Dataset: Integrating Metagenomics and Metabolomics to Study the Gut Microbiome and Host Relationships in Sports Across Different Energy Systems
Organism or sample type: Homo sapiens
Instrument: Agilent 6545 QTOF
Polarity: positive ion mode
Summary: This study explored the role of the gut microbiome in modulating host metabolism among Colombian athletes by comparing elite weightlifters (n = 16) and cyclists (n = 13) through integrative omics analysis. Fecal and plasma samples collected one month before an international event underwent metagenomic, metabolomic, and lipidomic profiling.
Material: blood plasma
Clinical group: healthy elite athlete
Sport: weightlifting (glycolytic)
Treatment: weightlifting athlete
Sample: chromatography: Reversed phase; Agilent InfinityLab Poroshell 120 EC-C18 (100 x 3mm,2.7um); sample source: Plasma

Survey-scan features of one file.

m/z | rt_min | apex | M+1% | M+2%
757.703 | 15.45 | 1.3e3 | - | -
880.712 | 15.45 | 1.3e3 | - | -
212.238 | 15.45 | 1.3e3 | - | -
496.422 | 15.46 | 8.7e3 | 30 | -
724.597 | 15.46 | 2.3e3 | - | -
195.123 | 15.46 | 2.0e3 | - | -
826.547 | 15.46 | 1.8e3 | - | -
716.518 | 15.46 | 1.8e3 | - | -
739.567 | 15.46 | 1.7e3 | - | -
801.620 | 15.46 | 1.6e3 | - | -
125.000 | 15.48 | 5.8e3 | - | -
730.585 | 15.48 | 2.6e3 | - | -
912.235 | 15.48 | 1.6e3 | - | -
556.442 | 15.48 | 1.3e3 | - | -
452.395 | 15.49 | 8.0e3 | - | -
821.590 | 15.49 | 4.5e3 | - | -
435.371 | 15.49 | 3.6e3 | - | -
832.687 | 15.49 | 1.7e3 | - | -
769.678 | 15.49 | 1.4e3 | - | -
223.064 | 15.51 | 8.7e3 | - | -
391.343 | 15.51 | 6.8e3 | - | -
829.609 | 15.51 | 4.2e3 | - | -
774.636 | 15.51 | 3.6e3 | - | -
805.501 | 15.51 | 2.9e3 | - | -
347.316 | 15.53 | 6.7e3 | - | -
822.597 | 15.53 | 4.2e3 | - | -
408.369 | 15.53 | 2.9e3 | - | -
742.628 | 15.53 | 2.2e3 | - | -
352.339 | 15.53 | 1.8e3 | - | -
898.462 | 15.53 | 1.3e3 | - | -
538.424 | 15.54 | 6.2e3 | - | -
721.592 | 15.54 | 2.1e3 | - | -
104.107 | 15.54 | 2.0e3 | - | -
766.663 | 15.54 | 2.0e3 | - | -
772.036 | 15.54 | 2.0e3 | - | -
865.514 | 15.54 | 1.3e3 | - | -
282.223 | 15.56 | 3.1e3 | - | -
823.511 | 15.56 | 2.5e3 | - | -
868.518 | 15.56 | 1.2e3 | - | -
177.113 | 15.58 | 2.4e3 | - | -
844.584 | 15.58 | 1.9e3 | - | -
562.419 | 15.58 | 1.6e3 | - | -
820.587 | 15.59 | 7.2e3 | - | -
468.421 | 15.59 | 4.4e3 | - | -
185.078 | 15.59 | 3.7e3 | - | -
501.395 | 15.59 | 2.1e3 | - | -
763.639 | 15.59 | 1.7e3 | - | -
399.250 | 15.59 | 1.6e3 | - | -
405.374 | 15.61 | 3.5e3 | - | -
823.629 | 15.61 | 2.6e3 | - | -
741.560 | 15.61 | 2.6e3 | - | -
420.320 | 15.61 | 2.2e3 | - | -
739.547 | 15.61 | 2.1e3 | - | -
764.520 | 15.61 | 1.9e3 | - | -
755.604 | 15.61 | 1.7e3 | - | -
584.478 | 15.61 | 1.5e3 | - | -
357.068 | 15.61 | 1.5e3 | - | -
522.424 | 15.63 | 3.4e3 | - | -
776.568 | 15.63 | 2.5e3 | - | -
770.519 | 15.63 | 1.5e3 | - | -
726.622 | 15.64 | 2.9e3 | - | -
816.635 | 15.64 | 2.2e3 | - | -
750.581 | 15.64 | 1.9e3 | - | -
719.601 | 15.64 | 1.8e3 | - | -
149.045 | 15.64 | 1.7e3 | - | -
707.594 | 15.64 | 1.5e3 | - | -
862.501 | 15.66 | 3.1e3 | 59 | -
800.578 | 15.66 | 2.9e3 | - | -
773.687 | 15.68 | 1.4e3 | - | -
59.050 | 15.69 | 3.6e3 | - | -
104.107 | 15.69 | 1.6e3 | - | -
767.631 | 15.69 | 1.5e3 | - | -
826.556 | 15.71 | 1.7e3 | - | -
57.935 | 15.71 | 1.7e3 | - | -
430.383 | 15.73 | 5.9e3 | - | -
748.582 | 15.73 | 2.6e3 | - | -
886.513 | 15.73 | 2.4e3 | - | -
841.453 | 15.73 | 1.7e3 | - | -
725.654 | 15.73 | 1.7e3 | - | -
912.235 | 15.73 | 1.5e3 | - | -
860.500 | 15.74 | 6.1e3 | 57 | -
719.537 | 15.74 | 2.5e3 | - | -
730.569 | 15.74 | 2.1e3 | - | -
62.929 | 15.74 | 2.0e3 | - | -
741.564 | 15.74 | 1.7e3 | - | -
800.036 | 15.74 | 1.6e3 | - | -
960.421 | 15.74 | 1.4e3 | - | -
431.387 | 15.76 | 2.9e3 | - | -
722.554 | 15.76 | 1.6e3 | - | -
233.175 | 15.76 | 1.6e3 | - | -
771.644 | 15.78 | 2.9e3 | - | -
849.274 | 15.78 | 2.7e3 | - | -
798.660 | 15.78 | 2.4e3 | - | -
122.054 | 15.78 | 1.4e3 | - | -
763.649 | 15.79 | 1.9e3 | - | -
212.238 | 15.79 | 1.9e3 | - | -
875.648 | 15.79 | 1.6e3 | - | -
415.358 | 15.81 | 9.2e3 | 25 | -
451.379 | 15.81 | 7.7e3 | - | -
367.357 | 15.81 | 6.7e3 | - | -
766.534 | 15.81 | 5.7e3 | - | -
291.233 | 15.81 | 4.7e3 | - | -
743.538 | 15.81 | 2.7e3 | - | -
352.340 | 15.81 | 1.7e3 | - | -
727.627 | 15.81 | 1.6e3 | - | -
744.688 | 15.81 | 1.5e3 | - | -
379.285 | 15.82 | 7.3e3 | - | -
405.374 | 15.82 | 5.4e3 | - | -
539.432 | 15.82 | 5.0e3 | - | -
773.622 | 15.82 | 3.8e3 | - | -
878.487 | 15.82 | 1.5e3 | - | -
758.300 | 15.84 | 1.4e3 | - | -
149.133 | 15.86 | 2.0e3 | - | -
775.640 | 15.86 | 1.9e3 | - | -
85.941 | 15.86 | 1.8e3 | - | -
1057.295 | 15.86 | 1.8e3 | - | -
458.347 | 15.86 | 1.6e3 | - | -
391.357 | 15.87 | 5.9e3 | - | -
128.107 | 15.87 | 3.8e3 | - | -
71.086 | 15.87 | 3.3e3 | - | -
322.319 | 15.87 | 3.2e3 | - | -
240.233 | 15.87 | 2.8e3 | - | -
114.091 | 15.87 | 2.7e3 | - | -
226.217 | 15.87 | 2.7e3 | - | -
738.543 | 15.87 | 2.7e3 | - | -
813.544 | 15.87 | 2.6e3 | - | -
771.521 | 15.87 | 2.5e3 | - | -
282.280 | 15.87 | 2.4e3 | - | -
850.607 | 15.87 | 1.9e3 | - | -
577.388 | 15.89 | 2.8e3 | - | -
107.085 | 15.89 | 2.6e3 | - | -
97.101 | 15.89 | 2.4e3 | - | -
485.398 | 15.89 | 1.7e3 | - | -
801.047 | 15.89 | 1.2e3 | - | -
313.168 | 15.91 | 9.1e3 | - | -
814.573 | 15.91 | 9.1e3 | 44 | -
354.194 | 15.91 | 8.7e3 | - | -
741.532 | 15.91 | 8.0e3 | 69 | -
753.585 | 15.91 | 7.7e3 | - | -
767.539 | 15.91 | 7.3e3 | - | -
845.530 | 15.91 | 7.2e3 | - | -
778.537 | 15.91 | 7.0e3 | - | -
395.221 | 15.91 | 6.6e3 | - | -
750.544 | 15.91 | 5.2e3 | - | -
519.405 | 15.91 | 5.0e3 | - | -
832.689 | 15.91 | 4.6e3 | - | -
121.101 | 15.91 | 3.8e3 | - | -
842.603 | 15.91 | 3.5e3 | 54 | -
844.619 | 15.91 | 3.3e3 | - | -
535.399 | 15.91 | 2.9e3 | - | -
728.564 | 15.91 | 2.8e3 | - | -
408.369 | 15.91 | 2.7e3 | - | -
441.298 | 15.91 | 2.3e3 | - | -
559.473 | 15.91 | 2.0e3 | - | -
872.553 | 15.91 | 2.0e3 | - | -
340.393 | 15.91 | 1.7e3 | - | -
803.667 | 15.91 | 1.6e3 | - | -
565.406 | 15.92 | 6.6e3 | 46 | -
360.325 | 15.92 | 5.0e3 | - | -
819.569 | 15.92 | 3.5e3 | - | -
69.070 | 15.92 | 3.5e3 | - | -
740.557 | 15.92 | 3.5e3 | - | -
850.565 | 15.92 | 3.4e3 | 60 | -
303.305 | 15.92 | 3.0e3 | - | -
899.496 | 15.92 | 2.8e3 | - | -
203.143 | 15.92 | 2.7e3 | - | -
817.625 | 15.92 | 2.5e3 | - | -
142.123 | 15.92 | 2.4e3 | - | -
268.264 | 15.92 | 2.3e3 | - | -
920.468 | 15.92 | 1.8e3 | - | -
922.466 | 15.92 | 1.5e3 | - | -
422.304 | 15.94 | 6.7e3 | 36 | -
789.666 | 15.94 | 3.6e3 | - | -
111.117 | 15.94 | 3.6e3 | - | -
212.202 | 15.94 | 3.4e3 | - | -
848.273 | 15.94 | 3.3e3 | - | -
170.154 | 15.94 | 3.2e3 | - | -
184.170 | 15.94 | 2.7e3 | - | -
254.249 | 15.94 | 2.7e3 | - | -
156.139 | 15.94 | 2.5e3 | - | -
822.486 | 15.94 | 2.2e3 | - | -
865.525 | 15.94 | 1.8e3 | - | -
198.186 | 15.96 | 2.8e3 | - | -
501.395 | 15.96 | 2.8e3 | - | -
135.117 | 15.96 | 2.8e3 | - | -
403.359 | 15.96 | 2.0e3 | - | -
722.553 | 15.96 | 1.9e3 | - | -
774.659 | 15.97 | 2.9e3 | - | -
802.670 | 15.97 | 2.3e3 | - | -
177.113 | 15.97 | 1.7e3 | - | -
474.314 | 15.99 | 8.0e3 | - | -
207.175 | 15.99 | 6.5e3 | - | -
317.270 | 15.99 | 6.4e3 | - | -
109.101 | 15.99 | 6.1e3 | - | -
253.253 | 15.99 | 5.5e3 | - | -
557.457 | 15.99 | 5.2e3 | - | -
263.237 | 15.99 | 4.4e3 | - | -
550.630 | 15.99 | 3.7e3 | - | -
133.101 | 15.99 | 3.4e3 | - | -
753.567 | 15.99 | 3.0e3 | - | -
